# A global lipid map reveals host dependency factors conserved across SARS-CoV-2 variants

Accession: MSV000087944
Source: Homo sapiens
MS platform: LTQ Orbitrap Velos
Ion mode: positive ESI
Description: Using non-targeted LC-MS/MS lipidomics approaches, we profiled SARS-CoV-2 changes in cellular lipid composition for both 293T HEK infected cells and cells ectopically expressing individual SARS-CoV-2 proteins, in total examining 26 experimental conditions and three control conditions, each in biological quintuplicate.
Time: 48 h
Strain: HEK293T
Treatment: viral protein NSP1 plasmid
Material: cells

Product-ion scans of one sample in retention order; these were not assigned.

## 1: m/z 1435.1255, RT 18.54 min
685.6378/2.04
703.5976/52.78
717.5981/3.40
732.5827/76.76
746.6034/7.09
913.8567/2.28
915.5988/100.00
916.2783/2.32

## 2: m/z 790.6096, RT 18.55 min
184.0264/69.34
262.2990/17.22
524.3395/3.74
579.4345/2.05
591.5148/3.40
603.5490/2.44
604.6060/6.85
605.5750/42.92
610.6532/32.89
612.5583/2.37
628.6519/15.95
649.5432/92.04
730.8768/2.68
732.5983/100.00
747.6664/3.72
772.6375/3.15

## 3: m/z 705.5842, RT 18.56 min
184.0741/100.00
185.0777/28.76
186.0785/13.61

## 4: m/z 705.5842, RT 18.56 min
184.0771/100.00
185.0948/28.59
186.0738/12.48
687.6931/15.03

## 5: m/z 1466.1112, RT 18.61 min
732.6101/73.24
733.6398/100.00
734.6351/64.26
746.7039/7.71
747.6471/20.19
748.6654/11.49
915.4534/4.30
916.6217/8.11
917.7391/3.57
1407.0057/7.17

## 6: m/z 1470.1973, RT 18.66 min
720.6769/3.20
721.6956/2.21
732.5511/80.91
733.5437/76.95
737.9948/8.96
738.6755/59.23
739.6519/60.06
746.5740/9.54
747.5997/7.06
752.7390/2.94
753.6704/3.15
836.6996/2.20
914.1305/3.78
915.5659/100.00
916.6172/97.12
917.4523/2.13
922.7169/2.52
1412.3057/2.15

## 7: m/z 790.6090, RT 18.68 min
184.0327/57.71
524.4577/10.25
605.6707/14.90
617.5366/5.80
649.5709/22.91
732.5891/100.00

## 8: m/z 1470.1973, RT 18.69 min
720.7020/2.96
732.5875/92.38
733.6388/3.27
737.8643/6.17
738.6963/62.45
746.5808/11.31
752.6979/4.12
914.7446/12.32
915.6824/100.00
916.7423/2.48
921.8513/2.07

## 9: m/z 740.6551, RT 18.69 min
184.0503/2.40
184.0744/100.00
185.0780/25.63
186.0789/10.44

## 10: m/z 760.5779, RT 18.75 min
184.0742/100.00
185.0778/22.53
186.0785/8.03
577.5657/20.51
701.5586/28.66

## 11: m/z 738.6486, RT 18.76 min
184.0435/100.00
185.0935/15.23
721.6746/15.70

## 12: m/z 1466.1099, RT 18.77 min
732.0389/8.65
732.6885/60.40
733.6589/100.00
734.6445/60.99
746.6792/8.51
747.6719/16.94
748.7725/7.03
915.7035/3.67
916.7043/4.40
917.7416/4.12
1406.4539/3.31
1407.2607/4.17

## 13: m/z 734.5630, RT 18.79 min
184.0814/100.00
185.1506/29.37
186.0696/12.85
350.3441/2.49
482.4855/4.02

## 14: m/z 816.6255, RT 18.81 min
630.5378/2.09
631.6050/12.96
675.6355/10.37
756.9347/2.48
758.5850/100.00
759.6173/3.35

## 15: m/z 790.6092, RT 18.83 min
184.1310/5.13
605.6446/10.55
649.6415/100.00
732.7081/19.45

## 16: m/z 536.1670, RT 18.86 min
91.0577/3.67
149.0456/34.91
167.0562/21.29
221.0854/7.42
223.0646/8.55
225.0440/3.10
239.0961/7.68
281.0524/31.91
299.0631/100.00
326.9670/2.06
341.0192/4.17
344.9779/18.13
355.0719/2.15
359.0301/16.16
415.0385/42.04
503.1092/2.86

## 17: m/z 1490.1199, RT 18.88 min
731.7568/5.87
732.6453/90.33
746.6716/13.32
758.6182/100.00
759.3131/3.11
772.6198/15.32
915.5941/5.31
941.7191/5.91
1431.0697/5.55

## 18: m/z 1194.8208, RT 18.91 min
563.3499/21.37
619.4150/25.68
675.4832/43.63
727.6098/9.19
729.2141/75.39
731.5668/63.13
784.5843/53.27
785.4751/56.30
786.6174/3.01
787.6042/13.64
838.6508/2.78
840.9249/100.00
842.0328/3.95
842.7433/2.76
843.6636/10.69
895.0711/3.61
895.7545/3.85
896.5107/15.73
897.3793/31.98
898.2416/2.76
899.7040/11.85
953.2660/11.47

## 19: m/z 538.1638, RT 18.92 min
91.0578/8.93
149.0457/58.25
150.0452/9.76
151.0421/14.67
167.0563/34.55
169.0527/8.41
221.0853/9.14
223.0646/9.25
281.0524/26.12
282.0533/12.51
283.0500/27.88
299.0632/78.37
300.0641/35.33
301.0608/100.00
344.9774/9.59
345.9787/7.89
346.9756/26.56
359.0300/8.53
361.0279/18.47
415.0397/8.53
416.0397/9.37
417.0367/56.69

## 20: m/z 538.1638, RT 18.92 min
281.0806/14.00
282.0627/6.35
283.1026/18.14
505.1281/51.27
521.0656/100.00
521.7358/2.36

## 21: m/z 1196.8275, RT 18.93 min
219.1752/58.15
220.1783/28.83
415.1767/13.26
563.2300/72.46
564.2333/100.00
565.2374/36.62
619.2922/34.94
620.2959/55.91
621.2978/36.77
675.3542/28.17
676.3587/57.08
677.3610/41.75
730.2957/14.07
731.4205/27.44
732.4222/70.17
733.4253/54.10
788.4834/22.47
789.4865/20.30
844.5469/24.29
845.5529/25.63
900.6093/24.08
901.6116/30.83

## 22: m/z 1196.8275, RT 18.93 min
563.3251/17.99
564.2784/17.52
619.2852/21.40
620.2843/24.23
675.4065/30.42
676.3901/49.80
729.1935/62.84
730.2676/88.77
731.4163/60.06
732.4473/75.98
733.4585/21.44
785.2171/87.16
786.2446/100.00
787.3177/43.85
788.5641/16.39
840.3844/23.71
841.4627/90.19
842.4154/76.66
843.3799/44.65
897.5944/45.07
898.5420/43.80
954.4188/16.11

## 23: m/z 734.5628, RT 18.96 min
184.0479/100.00
185.0680/25.98
186.0885/11.69

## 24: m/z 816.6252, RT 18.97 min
184.0959/6.77
476.4260/3.20
629.8135/2.60
630.5911/4.59
631.6600/32.42
674.7897/6.14
675.5703/15.36
756.0642/2.33
756.6819/11.49
757.6065/12.85
758.6682/100.00
772.5969/7.62
773.4670/4.03
797.8176/3.52
798.7181/2.07

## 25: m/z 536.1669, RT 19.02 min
91.0577/3.67
149.0455/34.38
167.0561/20.39
221.0852/7.51
223.0645/8.44
225.0442/2.89
239.0959/7.56
281.0522/29.32
299.0630/100.00
341.0190/4.72
344.9776/18.20
359.0299/16.87
415.0384/40.80
503.1093/2.69

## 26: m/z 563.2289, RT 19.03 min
149.0383/23.63
159.0366/22.46
161.0105/8.07
171.0179/15.97
185.1210/5.67
187.0407/3.81
189.0658/10.74
201.0537/24.96
213.0707/19.70
219.0419/9.80
231.0682/36.11
249.0630/41.06
297.1026/5.73
307.0966/3.70
349.1272/8.45
367.1529/8.36
379.1748/20.01
397.1534/32.35
415.2605/15.71
457.1821/100.00
457.8232/3.47
545.3022/3.76

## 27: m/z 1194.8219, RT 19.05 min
563.3025/22.95
619.3693/26.95
675.4133/45.26
727.3823/5.66
728.2132/8.38
729.2641/74.27
731.4972/64.75
782.1978/2.38
783.6136/8.97
784.7409/47.53
785.4739/48.39
787.6081/11.47
839.1270/5.18
841.0054/100.00
843.6636/10.35
895.7402/9.42
896.5758/8.37
897.3510/34.23
899.6850/14.56
951.7866/3.46
952.8160/3.27
953.5221/7.26

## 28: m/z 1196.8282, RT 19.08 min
564.2222/18.15
619.3380/18.57
620.3157/20.73
675.3848/27.78
676.4018/41.06
729.4811/48.66
730.3512/56.79
731.3851/68.75
732.4416/59.52
733.4547/32.25
784.6984/28.17
785.3787/47.44
786.2544/87.11
787.2657/51.46
788.4288/19.20
840.3534/23.63
841.2969/35.72
842.2930/100.00
843.3102/44.53
897.3752/29.03
898.3112/39.67
899.3633/27.08

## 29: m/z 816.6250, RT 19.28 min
631.5941/100.00
675.6091/12.20
756.5730/5.36
757.7349/6.71
758.5858/35.96

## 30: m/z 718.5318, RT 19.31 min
575.5576/10.28
576.6505/16.63
577.5496/100.00
578.1675/2.30

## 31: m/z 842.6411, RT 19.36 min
91.0546/3.17
93.0700/3.10
95.0860/2.32
102.0310/2.03
125.0001/3.09
146.9823/15.73
184.0741/100.00
255.9896/2.20
277.9726/2.37
378.9351/2.28
415.3218/4.04
513.2396/3.07
637.5155/8.33
657.5763/4.44
659.5021/33.79
701.5565/5.31
740.9684/2.21
760.4866/28.86
783.4994/5.97

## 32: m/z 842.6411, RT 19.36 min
184.0285/8.97
238.0056/2.49
558.3953/4.81
560.4749/5.28
655.7147/2.94
656.6513/6.46
657.6821/45.75
659.5772/14.73
701.6391/49.44
760.6583/30.35
782.5642/12.01
783.5844/77.88
784.6672/100.00
810.5931/3.78

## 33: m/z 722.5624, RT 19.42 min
184.0741/100.00
184.0980/2.52
185.0777/25.46
186.0785/11.81
722.5580/7.57

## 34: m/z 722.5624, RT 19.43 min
183.9904/100.00
185.0242/29.83
186.0606/12.40
598.5095/14.87
705.4592/4.28

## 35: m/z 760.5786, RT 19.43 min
184.0742/100.00
185.0778/23.56
186.0785/8.31

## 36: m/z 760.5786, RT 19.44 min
184.0206/100.00
185.0311/23.60
186.0321/7.92
478.3360/3.59
506.3289/3.11
701.5909/4.49
717.5331/3.27

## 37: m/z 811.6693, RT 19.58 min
184.0385/24.94
185.0663/7.99
185.9829/2.40
208.0175/4.89
464.3494/2.42
465.4711/2.34
506.3196/3.03
528.2772/5.47
529.2556/2.70
626.6290/5.02
627.6074/4.33
633.8354/2.41
713.8456/2.50
714.7690/4.59
751.6864/4.62
752.7529/7.88
753.6193/100.00
768.4109/2.92
769.7061/2.73
776.7197/4.05
794.0054/2.27
794.6770/6.05

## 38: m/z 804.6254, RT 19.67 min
184.0708/13.70
478.3676/2.22
605.5626/41.92
619.6371/76.51
631.6549/7.71
663.5303/48.34
744.7051/4.29
746.0422/20.59
746.7120/100.00
761.5341/4.04
769.5984/2.83
787.5793/2.40

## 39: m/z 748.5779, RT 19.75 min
184.0521/45.65
185.0453/11.71
186.0745/4.14
266.2151/3.34
364.2762/100.00
385.3018/46.73
730.5221/19.21

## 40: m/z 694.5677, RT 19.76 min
184.0741/100.00
185.0778/28.56
186.0786/11.89

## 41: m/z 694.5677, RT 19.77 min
184.0639/100.00
185.0882/31.35
186.0886/15.38

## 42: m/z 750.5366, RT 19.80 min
184.0210/2.51
266.3108/4.06
267.3225/5.26
364.2893/74.27
365.2950/100.00
366.2982/46.88
385.2633/22.77
386.2841/48.88
387.2706/34.67
609.5266/2.05
732.4903/43.92

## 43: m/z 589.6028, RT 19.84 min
135.1244/28.42
137.1753/8.05
164.9915/5.02
191.1934/10.27
220.2622/9.06
251.2994/11.90
278.2289/8.94
279.2175/19.21
321.1714/10.98
327.3949/6.59
339.2688/10.47
353.1762/15.15
459.4564/3.54
513.6152/100.00
518.4169/7.72
530.2404/8.09
531.5743/49.15
533.2084/6.75
571.7563/27.44
589.5963/8.16

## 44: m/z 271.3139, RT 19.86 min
70.0344/21.01
95.0737/19.54
97.9303/28.39
120.9494/11.36
228.0824/100.00

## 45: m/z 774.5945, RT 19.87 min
184.0670/99.37
185.1033/19.74
186.1010/4.39
385.3261/34.40
390.3265/100.00
650.7310/3.31
756.6568/16.14

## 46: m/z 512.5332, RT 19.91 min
167.0710/2.34
240.0313/2.82
241.8045/3.69
242.2479/7.46
256.8344/2.55
258.3064/9.69
267.1309/2.43
270.3077/100.00
271.3137/18.16
272.1947/2.45
288.3183/28.66
289.3244/32.81
335.1875/2.89
388.4175/2.59
420.8251/2.58
494.5225/7.42
495.5305/2.53
499.0654/2.93
512.5339/33.59

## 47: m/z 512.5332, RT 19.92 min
254.2675/2.92
270.3396/100.00
272.2500/3.65
288.3519/36.79
289.3464/84.96
481.8298/4.56
493.5891/22.08
494.5948/58.98
496.5345/2.32

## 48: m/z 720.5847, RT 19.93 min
184.0743/100.00
185.0779/24.71
186.0786/10.80

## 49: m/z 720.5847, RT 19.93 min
184.0307/100.00
185.0393/27.44
186.0428/10.74
677.6201/5.39

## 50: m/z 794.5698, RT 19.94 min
184.0623/30.42
185.0501/6.14
611.5577/21.74
735.5398/100.00

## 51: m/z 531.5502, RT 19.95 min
105.0007/9.16
105.1365/3.66
106.9348/3.91
126.0553/4.52
186.8615/3.42
203.0897/3.52
210.2182/3.68
259.3128/13.57
271.3137/100.00
289.3242/20.68
322.9366/4.56
325.1906/3.68
376.3170/4.22
496.5073/4.35

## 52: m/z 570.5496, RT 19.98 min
121.0843/5.37
123.1077/5.25
125.1661/2.69
135.1145/9.50
137.1726/6.42
149.1559/5.38
151.0939/2.04
153.1843/3.20
158.1546/4.35
163.1752/2.90
207.2613/4.05
225.1987/48.95
254.3048/20.54
272.3092/100.00
328.3502/10.49
496.5590/15.30
514.5112/2.93

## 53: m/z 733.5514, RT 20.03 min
120.9666/57.23
145.9984/5.09
164.0091/100.00
184.0741/17.07
185.0776/2.05
225.2224/3.80
272.2978/4.05
401.2081/4.20
419.2183/3.66
448.2834/8.02
570.5499/84.62
592.5319/77.25
610.5421/3.33
690.5090/18.01
733.5521/4.06

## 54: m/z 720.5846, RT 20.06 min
184.0742/100.00
185.0779/25.22
186.0787/11.36

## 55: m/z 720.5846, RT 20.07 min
184.0976/100.00
185.0753/28.49
186.0802/10.42

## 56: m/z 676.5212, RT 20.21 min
97.1012/3.99
124.9383/3.43
135.1176/3.28
219.2118/3.24
237.2235/3.15
238.2258/2.69
266.2871/5.96
267.2886/8.21
268.2929/4.01
308.2957/3.59
311.2592/67.97
312.2627/100.00
313.2654/64.06
364.2650/6.23
365.2671/12.10
366.2701/8.50
369.2414/2.50
535.5118/11.11
658.5075/2.85

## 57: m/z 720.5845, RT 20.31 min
184.0742/100.00
185.0779/25.85
186.0786/10.97
720.5885/3.21

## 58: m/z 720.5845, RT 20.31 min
184.1054/100.00
185.0856/27.93
186.0847/11.88

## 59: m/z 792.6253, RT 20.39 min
184.0604/17.46
605.9612/3.23
606.6954/5.84
607.6237/27.47
608.3976/2.77
612.7000/2.49
650.9899/4.63
651.6359/100.00
732.6816/5.45
733.6298/12.10
734.7744/67.29
749.5018/6.05
774.7169/3.80

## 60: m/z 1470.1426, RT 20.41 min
734.6569/64.11
735.6687/100.00
736.6503/53.03
748.7122/8.64
749.7137/12.10
750.6609/9.17
917.6246/2.75
918.7162/5.41
919.8290/4.90
1411.1591/5.45

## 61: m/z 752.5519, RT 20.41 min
361.3622/5.28
362.3534/13.68
363.3333/6.71
364.2582/76.22
365.2698/100.00
366.2726/51.66
387.2903/30.91
388.2771/62.65
389.3065/39.40
390.3197/24.01
391.3217/39.11
392.2474/22.83
611.5558/11.41
693.5063/9.31
709.5582/17.54
734.5518/64.11

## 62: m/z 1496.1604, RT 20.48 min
734.6134/68.60
735.6417/96.09
736.6136/41.53
748.6879/6.69
749.6161/12.74
750.7148/4.96
760.6016/65.43
761.6647/100.00
762.6301/50.15
774.7059/8.37
775.6344/11.51
776.7185/7.99
846.7291/2.14
918.8054/6.34
919.7599/2.37
944.7715/6.05
945.8881/3.51
1436.2186/4.72
1437.2623/9.80

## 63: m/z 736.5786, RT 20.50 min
184.0743/100.00
185.0779/26.15
186.0787/10.74
